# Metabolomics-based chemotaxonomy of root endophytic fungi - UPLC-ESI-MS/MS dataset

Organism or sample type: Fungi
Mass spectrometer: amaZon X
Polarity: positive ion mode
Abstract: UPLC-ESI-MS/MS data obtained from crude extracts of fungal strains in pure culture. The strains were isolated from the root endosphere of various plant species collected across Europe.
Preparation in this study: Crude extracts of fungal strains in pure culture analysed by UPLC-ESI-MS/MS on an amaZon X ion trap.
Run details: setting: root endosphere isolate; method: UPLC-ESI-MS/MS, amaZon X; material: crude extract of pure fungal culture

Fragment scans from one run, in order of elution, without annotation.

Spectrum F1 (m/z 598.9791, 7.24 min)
mz = [302.9761, 535.0371, 536.0570, 537.2134, 555.1738, 569.9727, 570.8617, 571.8909, 578.9844, 579.9987, 581.0098, 584.8807]
intensity = [4, 18, 8, 5, 15, 7, 7, 5, 100, 37, 10, 4]

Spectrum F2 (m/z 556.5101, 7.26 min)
mz = [307.0080, 307.9886]
intensity = [100, 17]

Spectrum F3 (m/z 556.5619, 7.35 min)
mz = [306.9993, 307.9947, 511.1542, 513.1691, 514.1122]
intensity = [100, 15, 7, 4, 5]

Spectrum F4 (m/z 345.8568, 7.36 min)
mz = [123.0385, 145.1288, 147.0779, 159.1300, 187.2021, 201.1205, 203.0488, 205.1018, 249.1914, 251.1319, 267.0724, 281.1209, 287.1081, 288.0870, 291.1500, 299.1779, 309.1324, 310.1661, 311.1729, 327.1530, 328.1422, 329.1832]
intensity = [7, 13, 5, 6, 14, 14, 8, 9, 5, 6, 5, 10, 55, 13, 14, 18, 49, 11, 11, 100, 26, 48]

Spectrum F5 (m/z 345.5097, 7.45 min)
mz = [123.0730, 145.0430, 147.0667, 159.0807, 185.0789, 187.1388, 201.1690, 203.0856, 217.0764, 221.0674, 251.0582, 267.1362, 269.1085, 281.1469, 287.1200, 288.0697, 291.1208, 299.2078, 309.1160, 326.2203, 327.1209, 328.1771]
intensity = [8, 7, 5, 6, 5, 8, 5, 8, 5, 6, 6, 6, 7, 8, 43, 8, 13, 14, 30, 7, 100, 16]

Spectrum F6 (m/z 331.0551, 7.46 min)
mz = [187.1168, 189.1137, 191.2236, 201.1157, 203.1133, 207.0961, 221.0733, 235.1207, 249.1384, 253.1274, 257.1028, 271.1724, 273.0905, 275.1784, 277.1583, 293.1408, 295.1616, 296.1472, 311.1525, 312.2397, 313.1899, 314.1444]
intensity = [7, 12, 9, 9, 9, 14, 13, 9, 6, 7, 7, 7, 7, 8, 9, 9, 45, 8, 27, 7, 100, 15]

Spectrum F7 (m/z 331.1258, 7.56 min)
mz = [147.0396, 185.0745, 187.1638, 189.0959, 191.1834, 203.0377, 207.0411, 209.0852, 217.0873, 221.1109, 253.1379, 271.0990, 273.1094, 275.1150, 277.1313, 293.1122, 294.1471, 295.1331, 311.1614, 312.1235, 313.1495, 314.1578]
intensity = [8, 9, 14, 18, 9, 18, 10, 9, 8, 22, 11, 12, 11, 14, 13, 13, 9, 50, 100, 12, 82, 11]

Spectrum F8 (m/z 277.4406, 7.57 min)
mz = [107.1005, 121.1012, 131.0775, 133.1319, 135.1537, 136.1394, 149.0585, 155.0417, 159.1326, 163.0949, 175.0782, 177.0536, 181.0039, 193.1043, 195.1059, 198.9906, 209.0896, 221.1073, 241.0753, 241.2616, 259.1537, 260.1141]
intensity = [6, 54, 5, 10, 100, 7, 14, 4, 20, 21, 5, 11, 17, 8, 9, 6, 10, 7, 11, 8, 23, 9]

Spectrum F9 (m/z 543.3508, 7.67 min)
mz = [175.0014, 202.9910, 245.0068, 246.0060, 296.9865, 297.9925, 299.0017, 299.9948, 324.9485, 515.0081, 515.9961, 525.0062, 525.9721]
intensity = [15, 26, 100, 13, 22, 5, 82, 15, 5, 33, 12, 15, 4]

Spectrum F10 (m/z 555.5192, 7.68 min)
mz = [288.0456, 307.0612, 313.8973, 317.0532, 366.6819, 421.1305, 423.2433, 430.2097, 452.7094, 463.1785, 467.2022, 500.9804, 511.1299, 513.0500, 519.2152, 521.3505, 536.1723, 537.1506, 537.8658, 538.7406, 539.1559, 545.1897]
intensity = [12, 46, 13, 13, 22, 18, 13, 12, 13, 15, 33, 21, 100, 12, 15, 18, 34, 34, 20, 42, 12, 22]

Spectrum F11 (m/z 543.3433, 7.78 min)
mz = [174.9883, 203.0004, 244.9997, 246.0088, 297.0070, 297.9666, 298.9667, 300.0113, 337.9879, 475.0981, 483.0567, 483.9849, 496.9966, 498.0390, 499.1014, 506.9865, 515.0652, 516.0396, 524.0375, 525.0041, 525.9994, 527.0457]
intensity = [21, 42, 99, 16, 42, 6, 100, 25, 5, 10, 9, 6, 12, 10, 15, 17, 46, 15, 12, 80, 27, 16]

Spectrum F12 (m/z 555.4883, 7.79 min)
mz = [273.0076, 307.0190, 323.0266, 389.0823, 437.0203, 438.0276, 449.0278, 450.9927, 468.1337, 469.0035, 483.0904, 493.2708, 511.2086, 512.0319, 512.2445, 514.0624, 524.0840, 527.0058, 527.9620, 529.0314, 537.2677, 539.1604]
intensity = [5, 61, 4, 11, 5, 10, 7, 4, 5, 10, 15, 5, 29, 16, 6, 10, 5, 100, 27, 11, 5, 9]
